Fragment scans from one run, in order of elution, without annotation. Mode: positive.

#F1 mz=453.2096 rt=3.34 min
	120.0735,100
	121.0776,10
	129.0610,6
	129.0961,6
	140.0751,7
	173.0515,10
	175.1161,17
	177.0981,90
	178.1004,15
	205.0930,22
	231.0573,5
	244.0919,8
	255.1426,42
	256.1471,5
	272.1693,13
	288.0815,10
	343.2079,25
	344.2122,8

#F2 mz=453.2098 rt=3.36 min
	84.0716,6
	120.0739,100
	121.0782,10
	129.0947,8
	136.0683,8
	140.0766,9
	145.0570,7
	158.0862,6
	173.0509,8
	175.1143,24
	177.0981,84
	178.1020,8
	205.0947,15
	255.1450,34
	256.1443,6
	272.1689,11
	288.0811,11
	343.2074,22

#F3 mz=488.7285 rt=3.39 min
	120.0739,100
	121.0773,9
	129.0592,5
	140.0768,5
	173.0509,4
	175.1149,12
	177.0979,14
	191.1142,5
	205.0941,4
	255.1430,25
	256.1463,4
	272.1699,8
	276.1324,8
	288.0806,8
	343.2086,23
	344.2106,4
	359.1204,4
	458.2366,9

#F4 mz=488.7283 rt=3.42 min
	120.0736,100
	121.0770,8
	129.0589,4
	158.0864,4
	173.0513,6
	175.1151,12
	177.0984,12
	191.1138,6
	205.0938,6
	255.1436,28
	256.1466,4
	272.1701,6
	276.1331,6
	288.0810,7
	343.2085,21
	344.2120,4
	359.1192,4
	458.2360,11

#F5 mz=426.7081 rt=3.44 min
	101.0626,6
	103.0470,5
	120.0736,100
	121.0768,10
	129.0953,7
	130.0799,4
	133.0547,7
	147.1072,5
	157.0547,5
	175.0672,6
	203.0632,13
	207.1096,9
	213.1209,5
	231.0569,4
	244.0913,6
	260.1948,4
	318.0917,7
	335.1167,8

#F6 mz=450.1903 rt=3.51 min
	84.0716,10
	86.0871,11
	102.0478,10
	110.0627,9
	120.0737,29
	125.0900,9
	129.0596,8
	129.0954,34
	130.0433,18
	136.0698,100
	143.1125,24
	155.0791,9
	157.0598,15
	173.0849,8
	186.0804,8
	201.1193,11
	229.1146,8
	258.1432,11

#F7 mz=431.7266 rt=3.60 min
	86.0865,45
	101.0624,19
	104.0437,11
	120.0730,13
	128.1013,12
	129.0956,32
	130.0431,46
	143.1118,22
	147.0706,35
	147.1075,10
	171.1093,15
	173.1241,100
	174.1269,11
	175.1156,24
	177.0961,10
	184.0709,10
	201.1185,21
	244.1650,12

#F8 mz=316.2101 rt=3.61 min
	81.0597,12
	84.0348,17
	84.0714,38
	86.0865,21
	102.0456,10
	102.0831,100
	110.0631,26
	115.0313,12
	120.0726,15
	123.1101,41
	128.1001,17
	129.0945,42
	130.0429,11
	136.0682,10
	171.0952,48
	178.1280,10
	195.1099,11
	316.2119,22

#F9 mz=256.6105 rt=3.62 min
	80.0413,6
	82.0551,7
	84.0340,32
	85.0196,8
	110.0629,19
	120.0733,10
	129.0945,9
	130.0842,6
	136.0686,8
	153.0575,10
	162.0861,19
	176.1028,11
	190.1150,7
	205.1304,42
	237.1032,100
	238.1055,11
	239.0964,6
	245.0535,6

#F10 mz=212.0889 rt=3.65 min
	84.0711,9
	93.0611,21
	118.0586,6
	120.0742,34
	121.0795,9
	131.9215,7
	138.0484,7
	138.0872,10
	148.0699,100
	149.0732,10
	166.0781,6
	194.0766,7

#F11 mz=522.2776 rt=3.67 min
	86.0867,20
	110.0646,18
	115.0796,31
	129.0589,29
	129.0971,18
	136.0704,17
	143.0754,61
	158.0887,22
	175.1139,32
	201.1197,78
	211.1424,21
	213.1187,20
	217.1341,15
	232.1365,21
	242.1489,16
	258.1056,100
	416.2601,17
	417.2620,20

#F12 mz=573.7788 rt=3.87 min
	84.0715,16
	86.0877,29
	102.0456,17
	116.0632,29
	129.0956,72
	134.0747,100
	185.0878,15
	201.1199,24
	213.0836,61
	215.1344,15
	217.0804,15
	226.1172,26
	244.1253,15
	298.1744,13
	326.1695,22
	395.1953,16
	413.2045,16
	542.2451,21

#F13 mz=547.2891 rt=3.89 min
	86.0872,50
	120.0738,11
	127.0810,11
	129.0963,20
	136.0682,35
	141.0971,17
	169.0931,55
	175.1139,35
	199.1772,100
	201.1181,12
	226.1165,14
	227.1721,44
	270.1437,15
	287.1319,13
	300.1371,20
	383.6807,21
	384.1811,17
	450.2053,13

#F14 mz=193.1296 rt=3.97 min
	82.0547,5
	84.0709,8
	106.0583,7
	108.0733,12
	120.0744,6
	122.0520,8
	134.0542,14
	136.1053,10
	148.0726,7
	148.1069,7
	150.0858,49
	151.0886,6
	151.1186,6
	164.1019,100
	165.1027,12
	176.1024,12
	181.0699,9
	193.1303,24

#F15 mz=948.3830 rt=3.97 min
	158.0397,21
	245.0743,96
	259.0901,24
	273.0696,72
	374.1186,39
	402.1142,100
	403.1176,22
	513.1443,27
	531.1556,83
	532.1617,25
	600.1798,24
	683.2151,39
	701.2246,36
	772.2613,77
	773.2645,29
	790.2770,22
	894.3426,76
	895.3449,32

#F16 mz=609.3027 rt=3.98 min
	84.0708,22
	86.0864,12
	120.0726,18
	129.0954,100
	130.0470,14
	136.0696,14
	155.1170,14
	189.0811,12
	201.1181,18
	207.1079,13
	213.0847,31
	216.1324,13
	217.0789,15
	226.1160,26
	234.1419,16
	244.1280,23
	362.2417,12
	585.2529,25

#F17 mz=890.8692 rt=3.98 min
	102.0464,33
	158.0400,40
	241.0792,30
	259.0898,47
	287.0850,100
	398.1211,17
	416.1292,93
	417.1303,26
	463.2222,21
	485.1513,51
	503.1592,26
	568.1912,64
	586.1997,49
	587.2015,26
	657.2380,85
	658.2396,28
	675.2459,31
	788.3352,20

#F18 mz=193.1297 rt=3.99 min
	84.0719,3
	91.0447,4
	94.0563,4
	108.0740,6
	120.0743,5
	122.0532,4
	132.0740,4
	134.0527,7
	134.0907,5
	136.0692,3
	136.1057,13
	148.1070,6
	150.0856,40
	151.1161,4
	164.1024,100
	165.1047,13
	176.1022,14
	193.1294,15

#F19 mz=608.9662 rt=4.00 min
	86.0872,38
	102.0467,25
	120.0737,57
	129.0951,100
	147.1087,18
	153.0966,69
	199.0665,17
	201.1024,83
	207.1109,23
	213.0833,26
	218.1467,20
	219.1448,18
	226.1153,34
	229.0975,66
	234.1425,20
	244.1287,49
	376.1691,19
	585.2529,32

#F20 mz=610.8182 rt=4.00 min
	84.0709,32
	102.0465,26
	120.0739,44
	129.0959,100
	153.0966,62
	189.0819,20
	201.1019,76
	213.0851,40
	217.0794,24
	219.1467,21
	226.1156,39
	229.0977,49
	244.1255,35
	326.1726,21
	376.1711,23
	477.2693,18
	585.2499,28
	586.2518,18

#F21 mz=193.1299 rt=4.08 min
	82.0558,3
	91.0452,3
	94.0562,3
	105.0618,3
	108.0722,2
	120.0739,4
	122.0526,3
	134.0899,2
	136.0688,3
	136.1058,11
	148.0711,3
	148.1068,7
	150.0858,34
	151.1176,3
	164.1021,100
	165.1038,10
	176.1021,13
	193.1299,12

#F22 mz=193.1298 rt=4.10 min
	94.0563,4
	106.0578,2
	108.0734,4
	120.0744,4
	122.0534,4
	134.0906,3
	136.0692,2
	136.1062,10
	148.0700,3
	148.1067,5
	150.0860,30
	151.0901,3
	151.1178,4
	164.1021,100
	165.1042,9
	176.1026,14
	193.1299,11

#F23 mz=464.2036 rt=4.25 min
	84.0344,3
	84.0720,6
	86.0853,7
	104.0986,12
	120.0734,12
	124.9923,12
	129.0950,12
	130.0793,5
	136.0693,5
	147.1062,3
	161.0897,4
	183.1088,3
	184.0694,100
	185.0739,3
	201.1219,5
	263.1246,3
	446.1907,3
	464.2051,5

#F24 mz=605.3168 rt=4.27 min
	86.0864,42
	104.0448,12
	120.0734,24
	129.0959,17
	173.1234,100
	184.0688,12
	185.1608,62
	188.0694,11
	201.1199,32
	213.0835,10
	213.1564,61
	233.0940,41
	243.1315,35
	259.0904,17
	261.0883,43
	278.1504,13
	361.1859,11
	392.1835,20

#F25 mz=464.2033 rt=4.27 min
	84.0701,10
	86.0876,21
	104.0996,8
	110.0635,10
	120.0732,31
	129.0960,16
	130.0430,7
	130.0804,6
	136.0697,10
	159.0716,8
	175.1144,5
	177.0284,10
	179.0427,5
	181.0599,5
	183.1050,5
	184.0689,100
	201.1203,6
	263.1260,6

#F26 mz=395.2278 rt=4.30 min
	86.0869,27
	110.0615,13
	120.0737,100
	121.0763,9
	129.0958,27
	143.1117,52
	157.0926,18
	167.0770,28
	171.1085,21
	175.1045,17
	185.0871,21
	217.1315,15
	245.1271,17
	281.1690,8
	298.1740,10
	314.1491,19
	318.1836,11
	332.1599,12

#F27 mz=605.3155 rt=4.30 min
	86.0869,25
	110.0638,10
	120.0735,22
	129.0962,24
	136.0695,8
	173.1244,100
	174.1269,9
	184.0700,23
	201.1195,33
	214.1169,9
	231.0949,11
	243.1315,10
	247.1397,7
	259.0908,15
	277.1151,11
	278.1523,16
	361.1849,12
	505.2753,10

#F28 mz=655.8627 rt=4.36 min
	86.0880,23
	120.0748,28
	129.0954,24
	136.0719,13
	143.1106,11
	183.1474,10
	184.0695,16
	187.1388,100
	188.1453,12
	199.1746,10
	200.1376,10
	201.1188,15
	213.0827,16
	215.1363,60
	217.1333,14
	277.1124,11
	326.1693,13
	606.3477,14

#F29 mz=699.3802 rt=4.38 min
	86.0875,9
	101.0622,7
	120.0733,24
	129.0955,21
	187.1404,100
	188.1430,16
	212.1376,6
	215.1358,48
	230.1466,13
	234.1441,9
	249.1205,9
	277.1151,11
	335.1947,11
	360.1550,7
	362.2080,8
	378.1658,6
	622.3391,10
	693.3770,9

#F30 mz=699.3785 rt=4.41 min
	86.0872,13
	120.0743,25
	129.0957,22
	136.0701,10
	173.1235,6
	187.1406,100
	188.1440,12
	201.1178,7
	215.1359,49
	230.1484,18
	234.1385,6
	249.1185,10
	277.1181,15
	335.1911,11
	360.1562,13
	378.1656,7
	622.3472,6
	693.3737,13

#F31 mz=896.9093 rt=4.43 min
	172.0562,27
	245.0750,74
	250.1200,14
	287.0864,58
	388.1353,11
	416.1304,100
	417.1329,23
	438.1844,11
	529.2142,65
	530.2192,20
	582.2394,15
	600.2514,66
	601.2556,22
	671.2887,52
	672.2899,18
	696.2783,13
	784.3718,21
	811.3055,22

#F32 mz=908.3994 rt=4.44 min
	129.0966,7
	147.1073,6
	172.0562,19
	245.0744,33
	250.1196,10
	287.0849,38
	288.0955,6
	358.1640,5
	388.1371,8
	416.1311,46
	417.1329,10
	438.1834,5
	529.2122,12
	600.2552,22
	671.2836,7
	696.2736,8
	898.9009,5
	908.4000,100

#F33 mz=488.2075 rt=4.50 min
	84.0690,7
	86.0861,17
	104.0991,16
	120.0733,12
	129.0955,32
	136.0705,10
	145.0981,7
	147.0728,8
	147.1080,8
	162.0141,9
	169.1268,7
	171.0744,6
	173.0914,6
	179.0453,10
	184.0687,100
	233.0562,11
	252.1137,6
	345.2417,6

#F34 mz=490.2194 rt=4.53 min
	86.0875,7
	104.0996,23
	110.0644,13
	120.0746,12
	124.9942,10
	129.0957,21
	130.0453,6
	130.0778,6
	136.0689,11
	145.0961,8
	159.0797,9
	179.0471,7
	184.0689,100
	186.1196,6
	201.1250,6
	244.1620,9
	433.1575,6
	490.2206,8

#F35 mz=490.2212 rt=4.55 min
	84.0720,5
	86.0860,16
	104.0998,16
	110.0643,9
	120.0746,5
	124.9926,6
	129.0956,11
	130.0432,6
	131.0761,4
	136.0719,5
	142.0289,5
	184.0690,100
	185.0746,7
	289.1428,6
	291.0638,4
	308.0855,4
	472.2155,6
	490.2238,9

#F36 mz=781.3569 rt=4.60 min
	150.0531,25
	172.0563,49
	207.0755,27
	217.0794,18
	245.0746,98
	246.0769,13
	256.1638,19
	287.0864,68
	288.0882,15
	355.2330,14
	388.1306,16
	416.1278,100
	417.1328,29
	529.2144,59
	600.2508,53
	601.2567,20
	671.2869,39
	672.2902,12

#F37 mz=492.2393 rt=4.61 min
	81.0606,4
	84.0715,7
	86.0880,9
	104.0998,17
	110.0650,8
	120.0757,8
	129.0947,13
	136.0688,7
	147.1089,5
	159.0856,17
	171.1117,6
	184.0694,100
	185.0729,9
	185.1262,4
	198.0855,4
	201.1198,5
	291.1589,8
	492.2402,8

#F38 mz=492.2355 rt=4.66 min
	86.0872,8
	104.0990,24
	112.0365,3
	115.0803,4
	120.0743,5
	124.9935,7
	129.0961,11
	136.0706,6
	159.0868,4
	169.0941,5
	171.1109,4
	175.1143,3
	184.0692,100
	185.0713,4
	199.1044,4
	201.1172,4
	474.2298,8
	492.2356,14

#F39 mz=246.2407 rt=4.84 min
	88.0662,10
	89.0702,2
	102.0831,6
	106.0783,14
	110.0630,3
	132.0735,2
	202.2131,5
	228.2294,20
	229.2331,3
	246.2401,100

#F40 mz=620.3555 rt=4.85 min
	104.0981,8
	184.0695,27
	269.9340,4
	289.9436,5
	290.9254,4
	331.9529,11
	351.9569,7
	353.9534,5
	393.9697,21
	413.9771,16
	415.9717,12
	455.9878,17
	457.9814,7
	475.9943,25
	477.9881,36
	540.0062,100
	541.0088,7
	558.0172,31

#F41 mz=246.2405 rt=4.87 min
	88.0658,13
	102.0832,3
	106.0770,9
	134.0888,4
	202.2120,5
	228.2295,16
	229.2331,3
	246.2409,100

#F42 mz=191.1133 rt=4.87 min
	107.0528,5
	118.0611,4
	135.0862,14
	163.0817,100
	164.0835,9
	191.1153,19

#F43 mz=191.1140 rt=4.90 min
	103.0451,3
	105.0613,2
	106.0555,3
	108.0735,6
	118.0566,3
	135.0867,11
	163.0817,100
	164.0835,8
	191.1120,15

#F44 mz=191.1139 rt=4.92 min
	79.0436,2
	80.0382,3
	91.0453,3
	105.0622,3
	106.0569,2
	107.0421,5
	108.0716,4
	117.0651,2
	118.0570,4
	128.0558,3
	135.0851,12
	143.0796,2
	163.0820,100
	164.0858,5
	191.1143,21

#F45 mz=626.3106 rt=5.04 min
	109.0937,3
	130.0439,2
	137.0899,3
	159.1120,3
	162.0165,10
	179.0443,21
	233.0572,11
	299.1987,3
	308.0898,12
	317.2108,6
	416.9748,2
	456.9883,2
	478.9948,4
	541.0080,7
	559.0170,5
	622.0270,3
	623.0314,100
	624.0338,28

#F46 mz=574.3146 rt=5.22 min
	86.0876,12
	102.0466,3
	104.0986,28
	120.0767,5
	124.9930,8
	129.0988,4
	136.0669,3
	184.0695,100
	185.0721,4
	258.1076,4
	303.2298,4
	397.2036,3
	398.1931,4
	574.3203,8

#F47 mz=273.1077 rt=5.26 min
	88.0665,49
	175.1128,19
	230.2445,32
	240.2336,19
	256.2600,100

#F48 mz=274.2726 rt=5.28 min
	84.0711,1
	88.0664,10
	102.0830,5
	106.0779,12
	212.2364,2
	230.2453,3
	256.2612,19
	257.2649,5
	274.2725,100

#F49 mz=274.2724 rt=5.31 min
	84.0700,1
	88.0667,9
	89.0691,1
	102.0834,6
	106.0788,10
	212.2330,2
	230.2454,4
	231.2458,1
	256.2610,21
	257.2621,4
	274.2724,100

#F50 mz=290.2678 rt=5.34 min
	88.0663,26
	118.0780,10
	122.0750,9
	129.0963,4
	242.2448,100
	243.2500,9
	272.2570,8
	290.2660,29

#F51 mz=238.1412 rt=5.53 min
	91.0455,3
	108.0732,4
	109.0571,6
	117.0626,2
	119.0784,4
	120.0713,2
	121.0815,3
	136.1060,26
	137.0902,4
	137.1106,3
	148.0698,15
	149.0771,4
	150.1215,4
	178.1185,100
	179.1223,10
	238.1411,11

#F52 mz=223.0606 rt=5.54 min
	190.9966,79
	191.9995,9
	207.0286,79
	208.0304,12
	209.0091,100
	210.0082,14
	211.0031,8

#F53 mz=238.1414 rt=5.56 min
	94.0561,2
	108.0728,3
	109.0575,5
	119.0778,5
	121.0807,2
	135.0986,4
	136.1057,25
	137.0910,4
	148.0704,15
	149.0774,4
	150.1219,4
	178.1182,100
	179.1214,9
	238.1418,12

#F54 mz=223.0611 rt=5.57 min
	91.0471,10
	169.0287,20
	190.9966,39
	191.9958,10
	192.9956,13
	207.0296,62
	208.0286,21
	209.0070,100
	210.0105,15

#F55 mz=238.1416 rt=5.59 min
	91.0450,3
	94.0560,3
	107.0660,3
	108.0729,3
	109.0568,12
	117.0616,2
	119.0794,6
	121.0805,4
	136.1060,25
	137.0917,4
	148.0704,11
	150.1227,6
	162.0879,2
	178.1184,100
	179.1207,11
	238.1421,9

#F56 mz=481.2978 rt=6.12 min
	121.0938,21
	126.0150,100
	135.1113,20
	149.1276,22
	161.1273,18
	163.1431,15
	177.1232,15
	189.1590,19
	201.1614,15
	203.1764,16
	208.0597,18
	215.1763,22
	323.2714,37
	341.2822,43
	342.2878,14
	401.3414,39
	466.2979,71
	467.3032,14

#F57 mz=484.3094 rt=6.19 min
	86.0881,4
	104.0991,3
	124.9936,5
	126.0155,21
	135.1108,6
	147.1122,4
	149.1280,4
	177.1236,3
	184.0693,100
	185.0728,6
	187.1432,4
	208.0622,4
	215.1774,3
	217.1914,3
	323.2714,11
	341.2841,12
	466.3000,18
	467.3015,7

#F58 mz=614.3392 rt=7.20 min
	104.0990,39
	146.9777,9
	184.0694,11
	341.3077,14
	487.2780,100
	488.2824,25
	489.2914,5
	546.3531,55
	547.3535,25
	548.3512,5

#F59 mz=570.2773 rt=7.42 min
	104.0973,7
	124.9309,13
	124.9952,3
	142.9432,8
	184.0700,45
	198.9709,3
	300.2888,3
	322.3498,3
	340.3624,2
	465.2343,100
	466.2406,28
	467.2390,3
	483.2445,88
	484.2503,26
	485.2522,3
	510.2838,3
	513.2941,5
	570.2747,10

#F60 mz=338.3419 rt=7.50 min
	82.0567,4
	86.0882,7
	124.9922,26
	184.0688,100
	185.0708,6
	264.2672,54
	265.2680,10

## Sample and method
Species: Kyphosus vaigiensis
Mass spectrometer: maXis
Preparation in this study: Gut section extracts analysed by untargeted LC-MS/MS on a maXis qTOF instrument; extraction blanks included.
Study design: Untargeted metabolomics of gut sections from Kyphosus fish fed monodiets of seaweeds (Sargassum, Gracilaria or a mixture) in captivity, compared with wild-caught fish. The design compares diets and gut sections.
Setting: farmed
Treatment: Gracilaria diet
Material: pyloric caeca
Title: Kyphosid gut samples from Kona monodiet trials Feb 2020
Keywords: fish, seaweed, digestion, metabolomics
Accession: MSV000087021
